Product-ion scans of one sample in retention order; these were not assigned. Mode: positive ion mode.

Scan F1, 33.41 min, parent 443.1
1. 206.9, 29.7
2. 208.9, 29.4
3. 210.9, 3.2
4. 256.8, 2.9
5. 258.7, 3.4
6. 314.9, 4.1
7. 316.8, 13.6
8. 322.7, 4.2
9. 325.0, 21.5
10. 327.0, 22.9
11. 374.8, 100.0
12. 382.9, 8.0
13. 384.5, 2.9
14. 385.2, 84.8

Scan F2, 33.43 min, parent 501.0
1. 254.8, 3.4
2. 256.8, 5.7
3. 258.8, 4.2
4. 264.9, 7.6
5. 266.9, 9.3
6. 372.8, 22.5
7. 374.8, 43.2
8. 380.8, 8.7
9. 382.9, 78.9
10. 385.0, 100.0
11. 432.8, 91.5
12. 441.0, 3.4
13. 443.1, 15.7
14. 500.9, 5.8

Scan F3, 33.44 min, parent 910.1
1. 533.6, 3.3
2. 626.5, 90.6
3. 627.4, 40.5
4. 653.0, 2.2
5. 753.2, 2.0
6. 766.8, 2.9
7. 767.8, 85.6
8. 768.5, 45.0
9. 782.5, 1.8
10. 817.9, 2.1
11. 836.4, 5.0
12. 837.7, 3.3
13. 852.0, 8.0
14. 867.4, 3.1
15. 870.3, 13.2
16. 871.4, 4.8
17. 890.4, 20.0
18. 894.6, 2.0
19. 910.0, 100.0

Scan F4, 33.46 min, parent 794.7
1. 434.9, 2.1
2. 548.9, 2.1
3. 550.7, 2.3
4. 558.6, 3.5
5. 560.8, 4.9
6. 562.9, 7.6
7. 608.6, 2.8
8. 610.8, 4.4
9. 662.2, 2.2
10. 666.7, 19.9
11. 668.7, 36.1
12. 674.7, 8.1
13. 676.6, 39.2
14. 678.8, 45.1
15. 726.5, 100.0
16. 734.8, 13.6
17. 736.8, 20.8
18. 738.4, 3.2
19. 764.6, 4.3
20. 771.1, 2.3
21. 782.8, 2.4

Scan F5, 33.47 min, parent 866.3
1. 582.6, 51.4
2. 583.2, 62.0
3. 724.0, 89.2
4. 724.8, 13.1
5. 798.9, 3.3
6. 836.5, 2.5
7. 846.9, 100.0
8. 851.6, 2.2
9. 854.6, 2.1
10. 865.9, 72.8

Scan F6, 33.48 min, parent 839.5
1. 325.5, 9.1
2. 411.8, 10.8
3. 543.5, 12.1
4. 611.6, 29.8
5. 617.3, 28.5
6. 678.1, 9.8
7. 685.0, 10.6
8. 689.4, 44.7
9. 701.7, 13.8
10. 713.7, 58.4
11. 720.9, 11.9
12. 749.3, 10.1
13. 753.7, 21.7
14. 758.8, 51.1
15. 762.3, 27.3
16. 771.7, 15.6
17. 778.5, 10.8
18. 781.3, 53.9
19. 782.7, 21.3
20. 792.7, 9.0
21. 803.6, 11.6
22. 808.8, 11.1
23. 810.3, 13.1
24. 816.5, 42.3
25. 822.0, 24.8
26. 826.4, 60.8
27. 833.5, 24.6
28. 839.2, 100.0

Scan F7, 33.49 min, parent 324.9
1. 198.9, 5.7
2. 207.0, 93.7
3. 208.8, 100.0
4. 256.9, 75.7

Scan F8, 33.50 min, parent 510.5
1. 259.0, 3.2
2. 266.9, 2.2
3. 276.9, 3.4
4. 353.6, 2.1
5. 374.9, 8.3
6. 382.8, 49.4
7. 384.0, 4.2
8. 384.9, 80.1
9. 390.3, 2.2
10. 391.0, 8.4
11. 392.9, 80.9
12. 394.9, 56.2
13. 442.8, 100.0
14. 445.7, 3.4
15. 452.8, 8.6
16. 480.8, 2.8

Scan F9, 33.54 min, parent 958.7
1. 582.6, 14.2
2. 583.2, 23.2
3. 724.1, 10.8
4. 764.6, 86.3
5. 765.3, 14.4
6. 780.5, 37.3
7. 782.9, 89.3
8. 784.7, 90.6
9. 817.6, 22.9
10. 844.2, 11.9
11. 858.6, 41.9
12. 859.3, 19.7
13. 864.5, 11.6
14. 866.8, 8.7
15. 884.9, 100.0
16. 887.0, 8.9
17. 890.4, 12.3
18. 895.5, 29.6
19. 900.3, 14.6
20. 915.0, 14.8
21. 920.0, 35.9
22. 923.3, 10.2
23. 929.9, 17.4
24. 930.7, 10.2
25. 935.4, 15.0
26. 936.2, 32.4
27. 939.0, 23.7
28. 947.1, 10.7

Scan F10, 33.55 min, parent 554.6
1. 209.0, 4.2
2. 252.9, 9.6
3. 265.4, 5.7
4. 313.3, 16.4
5. 314.3, 12.7
6. 371.1, 9.8
7. 376.5, 7.0
8. 395.1, 2.0
9. 428.7, 50.6
10. 429.3, 10.2
11. 436.9, 19.1
12. 438.8, 100.0
13. 439.4, 16.8
14. 462.7, 2.2
15. 466.6, 9.5
16. 469.8, 7.3
17. 475.6, 7.8
18. 486.9, 81.1
19. 496.8, 19.6
20. 505.1, 5.0
21. 507.1, 2.6
22. 509.6, 2.3
23. 516.4, 3.0
24. 525.2, 9.4
25. 526.6, 11.1
26. 533.2, 7.9
27. 554.3, 6.0
28. 554.9, 4.1

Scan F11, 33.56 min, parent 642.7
1. 279.5, 37.8
2. 312.9, 8.6
3. 359.1, 12.2
4. 371.5, 6.4
5. 386.2, 11.0
6. 400.6, 10.4
7. 411.1, 9.5
8. 443.5, 22.0
9. 457.3, 9.4
10. 467.1, 12.4
11. 503.1, 16.1
12. 505.7, 7.5
13. 506.6, 19.3
14. 508.9, 16.2
15. 517.1, 34.4
16. 526.8, 36.9
17. 555.7, 16.9
18. 575.0, 100.0
19. 582.4, 7.5
20. 584.2, 23.2
21. 596.6, 13.6
22. 599.9, 19.1
23. 614.2, 17.9
24. 625.4, 6.5
25. 628.1, 36.1
26. 630.6, 23.5
27. 632.9, 41.6
28. 642.6, 18.3

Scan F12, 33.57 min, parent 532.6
1. 236.1, 15.3
2. 238.8, 11.3
3. 300.9, 11.0
4. 313.4, 19.6
5. 344.4, 14.7
6. 347.1, 8.3
7. 370.8, 17.8
8. 385.3, 50.5
9. 405.1, 10.6
10. 405.8, 9.3
11. 412.1, 24.7
12. 415.1, 8.6
13. 416.3, 28.6
14. 417.0, 95.9
15. 429.4, 22.3
16. 436.4, 11.3
17. 449.9, 22.0
18. 460.5, 9.9
19. 465.1, 10.1
20. 471.6, 22.6
21. 472.6, 15.9
22. 473.5, 34.4
23. 475.5, 11.6
24. 487.4, 39.6
25. 502.6, 9.5
26. 504.5, 55.9
27. 517.0, 40.8
28. 532.7, 100.0

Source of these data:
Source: Actaea racemosa
MS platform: LTQ XL
Preparation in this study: Plant material and supplements extracted; some extracts fractionated by water-methanol steps; analysed by LC-MS/MS on an LTQ XL.
Sample: material: seed extract
Title: Analysis of botanicals and botanical supplements by LC-MS/MS-based molecular networking: approaches for annotating plant metabolites and authentication
